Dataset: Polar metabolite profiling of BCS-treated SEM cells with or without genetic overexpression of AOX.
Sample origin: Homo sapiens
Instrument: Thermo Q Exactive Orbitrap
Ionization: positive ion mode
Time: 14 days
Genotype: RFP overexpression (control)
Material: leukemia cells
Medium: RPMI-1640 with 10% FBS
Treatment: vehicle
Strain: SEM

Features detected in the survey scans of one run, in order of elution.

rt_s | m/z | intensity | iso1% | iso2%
742 | 345.048 | 1.6e5 | - | -
742 | 278.973 | 1.2e5 | - | -
742 | 259.938 | 9.2e4 | - | -
742 | 823.590 | 8.4e4 | - | -
742 | 994.101 | 7.7e4 | - | -
742 | 271.005 | 6.2e4 | - | -
742 | 988.307 | 4.9e4 | - | -
742 | 987.905 | 4.6e4 | - | -
742 | 266.050 | 4.3e4 | - | -
742 | 361.026 | 4.0e4 | - | -
742 | 313.174 | 3.9e4 | - | -
744 | 505.957 | 4.2e5 | - | -
744 | 828.084 | 2.9e5 | - | -
744 | 189.159 | 2.6e5 | - | -
744 | 387.041 | 7.0e4 | - | -
744 | 507.960 | 6.9e4 | - | -
744 | 292.988 | 6.1e4 | - | -
744 | 158.093 | 4.6e4 | - | -
744 | 477.967 | 4.1e4 | - | -
744 | 378.065 | 3.9e4 | - | -
745 | 710.071 | 2.9e5 | - | -
745 | 243.054 | 9.6e4 | - | -
745 | 993.901 | 9.6e4 | - | -
745 | 483.972 | 7.9e4 | - | -
745 | 527.939 | 7.8e4 | - | -
745 | 361.038 | 6.9e4 | - | -
745 | 383.020 | 6.5e4 | - | -
745 | 546.987 | 6.2e4 | - | -
747 | 234.076 | 2.0e5 | - | -
747 | 823.924 | 6.8e4 | - | -
747 | 112.050 | 6.2e4 | - | -
747 | 993.099 | 5.1e4 | - | -
747 | 830.753 | 4.4e4 | - | -
748 | 240.142 | 5.3e4 | - | -
750 | 328.073 | 4.9e5 | 13 | -
750 | 263.087 | 1.6e5 | - | -
750 | 344.047 | 8.9e4 | - | -
750 | 464.938 | 6.4e4 | - | -
751 | 115.086 | 2.9e5 | - | -
751 | 70.065 | 7.9e4 | - | -
751 | 370.096 | 5.2e4 | - | -
751 | 218.987 | 4.8e4 | - | -
751 | 191.139 | 4.6e4 | - | -
753 | 185.128 | 6.1e4 | - | -
753 | 261.120 | 3.9e4 | - | -
754 | 402.085 | 8.0e4 | - | -
754 | 407.041 | 5.8e4 | - | -
757 | 369.247 | 1.6e5 | 19 | -
760 | 424.100 | 1.0e5 | - | -
764 | 221.003 | 6.1e4 | - | -
765 | 584.135 | 5.3e4 | - | -
768 | 142.948 | 3.8e4 | - | -
770 | 161.128 | 4.9e5 | 8 | -
770 | 144.102 | 2.3e5 | - | -
770 | 142.122 | 5.0e4 | - | -
776 | 175.144 | 4.8e4 | - | -
777 | 830.586 | 5.4e4 | - | -
779 | 405.007 | 8.7e4 | - | -
779 | 598.066 | 7.1e4 | - | -
781 | 586.991 | 8.4e4 | - | -
781 | 621.438 | 5.9e4 | - | -
781 | 562.990 | 5.3e4 | - | -
781 | 561.941 | 5.3e4 | - | -
781 | 368.080 | 3.9e4 | - | -
782 | 545.965 | 2.4e5 | 28 | -
782 | 563.974 | 1.2e5 | 22 | -
782 | 567.943 | 5.8e4 | - | -
782 | 243.157 | 3.9e4 | - | -
784 | 152.056 | 8.5e4 | - | -
788 | 366.064 | 6.0e4 | - | -
795 | 168.123 | 9.4e4 | - | -
802 | 144.927 | 4.2e4 | - | -
804 | 100.087 | 2.5e5 | - | -
809 | 127.061 | 7.3e4 | - | -
809 | 988.760 | 4.3e4 | - | -
810 | 988.641 | 5.5e4 | - | -
813 | 988.465 | 5.4e4 | - | -
815 | 199.091 | 8.2e4 | - | -
815 | 177.109 | 4.8e4 | - | -
816 | 988.700 | 5.4e4 | - | -
818 | 136.100 | 1.0e5 | - | -
818 | 90.094 | 9.6e4 | - | -
818 | 347.070 | 5.9e4 | - | -
818 | 988.522 | 5.7e4 | - | -
819 | 154.123 | 2.2e5 | - | -
819 | 246.180 | 2.1e5 | - | -
819 | 84.080 | 5.2e4 | - | -
821 | 276.070 | 2.2e5 | - | -
821 | 476.194 | 2.0e5 | - | -
821 | 194.044 | 1.5e5 | - | -
821 | 212.055 | 1.1e5 | - | -
821 | 401.048 | 6.7e4 | - | -
821 | 380.128 | 5.8e4 | - | -
821 | 468.180 | 5.7e4 | - | -
821 | 407.052 | 5.3e4 | - | -
821 | 322.055 | 5.0e4 | - | -
821 | 240.050 | 4.9e4 | - | -
821 | 154.130 | 4.8e4 | - | -
822 | 366.038 | 3.4e5 | 13 | -
822 | 286.055 | 2.1e5 | - | -
822 | 258.060 | 1.2e5 | - | -
822 | 687.104 | 1.0e5 | - | -
822 | 555.142 | 9.9e4 | - | -
822 | 385.071 | 9.0e4 | - | -
822 | 382.013 | 6.0e4 | - | -
822 | 681.089 | 5.5e4 | - | -
822 | 422.034 | 4.7e4 | - | -
822 | 464.002 | 4.1e4 | - | -
824 | 388.020 | 7.2e4 | - | -
824 | 857.360 | 4.8e4 | - | -
824 | 830.585 | 4.1e4 | - | -
829 | 993.699 | 6.3e4 | - | -
830 | 714.804 | 1.0e5 | - | -
833 | 779.693 | 9.6e4 | - | -
835 | 779.602 | 9.9e4 | - | -
835 | 714.469 | 7.5e4 | - | -
835 | 221.003 | 4.6e4 | - | -
836 | 714.720 | 1.2e5 | - | -
836 | 779.420 | 9.1e4 | - | -
836 | 125.038 | 4.4e4 | - | -
836 | 621.313 | 3.9e4 | - | -
838 | 779.329 | 6.2e4 | - | -
838 | 368.262 | 4.7e4 | - | -
838 | 857.661 | 4.2e4 | - | -
839 | 779.784 | 8.4e4 | - | -
839 | 709.641 | 6.3e4 | - | -
841 | 714.636 | 1.2e5 | - | -
841 | 710.357 | 7.7e4 | - | -
841 | 356.278 | 4.4e4 | - | -
843 | 714.553 | 1.0e5 | 88 | -
843 | 857.461 | 6.3e4 | - | -
843 | 779.875 | 6.1e4 | - | -
843 | 857.561 | 5.3e4 | - | -
844 | 175.110 | 2.0e5 | - | -
844 | 130.097 | 2.0e5 | - | -
844 | 175.127 | 2.0e5 | - | -
844 | 70.065 | 1.6e5 | - | -
844 | 213.074 | 4.0e4 | - | -
846 | 185.118 | 1.5e5 | - | -
846 | 779.511 | 9.6e4 | - | -
846 | 175.180 | 8.9e4 | - | -
846 | 238.114 | 6.1e4 | - | -
846 | 993.499 | 4.4e4 | - | -
846 | 371.210 | 4.2e4 | - | -
847 | 176.116 | 4.7e5 | 7 | -
847 | 197.100 | 4.3e5 | 8 | -
847 | 158.092 | 2.9e5 | - | -
847 | 185.124 | 2.7e5 | - | -
847 | 184.130 | 2.3e5 | - | -
847 | 218.186 | 1.6e5 | - | -
847 | 219.082 | 1.5e5 | - | -
847 | 75.075 | 7.7e4 | - | -
847 | 830.584 | 5.7e4 | - | -
847 | 457.302 | 4.1e4 | - | -
847 | 122.084 | 3.9e4 | - | -
847 | 199.133 | 3.8e4 | - | -
849 | 175.125 | 1.5e5 | - | -
849 | 138.105 | 9.8e4 | - | -
849 | 229.090 | 7.6e4 | - | -
849 | 179.091 | 5.2e4 | - | -
849 | 157.108 | 4.8e4 | - | -
849 | 993.298 | 4.4e4 | - | -
850 | 207.109 | 2.1e5 | - | -
850 | 185.135 | 1.1e5 | - | -
850 | 167.103 | 1.0e5 | - | -
850 | 621.438 | 6.0e4 | - | -
850 | 253.096 | 5.6e4 | - | -
850 | 714.971 | 4.5e4 | - | -
852 | 185.120 | 9.6e4 | - | -
852 | 187.131 | 7.2e4 | - | -
853 | 143.154 | 1.1e5 | - | -
853 | 175.131 | 5.3e4 | - | -
853 | 212.149 | 4.8e4 | - | -
855 | 175.130 | 5.9e4 | - | -
856 | 621.312 | 4.2e4 | - | -
858 | 828.584 | 4.2e4 | - | -
863 | 428.034 | 5.0e4 | - | -
872 | 189.134 | 9.1e4 | - | -
878 | 521.063 | 6.0e4 | - | -
884 | 710.500 | 4.3e4 | - | -
886 | 182.165 | 6.2e4 | - | -
886 | 133.101 | 4.5e4 | - | -
886 | 618.067 | 4.0e4 | - | -
887 | 828.585 | 4.7e4 | - | -
894 | 827.916 | 7.2e4 | - | -
894 | 326.252 | 3.9e4 | - | -
898 | 202.144 | 3.8e4 | - | -
905 | 436.339 | 6.2e4 | - | -
908 | 709.641 | 5.3e4 | - | -
909 | 257.932 | 1.2e5 | - | -
909 | 262.887 | 5.0e4 | - | -
909 | 779.511 | 4.9e4 | - | -
919 | 456.936 | 7.8e4 | - | -
920 | 116.045 | 5.2e4 | - | -
920 | 429.998 | 3.9e4 | - | -
923 | 183.101 | 6.9e4 | - | -
933 | 234.133 | 1.8e5 | - | -
933 | 183.138 | 3.8e4 | - | -
934 | 155.106 | 1.0e5 | - | -
934 | 168.138 | 4.5e4 | - | -
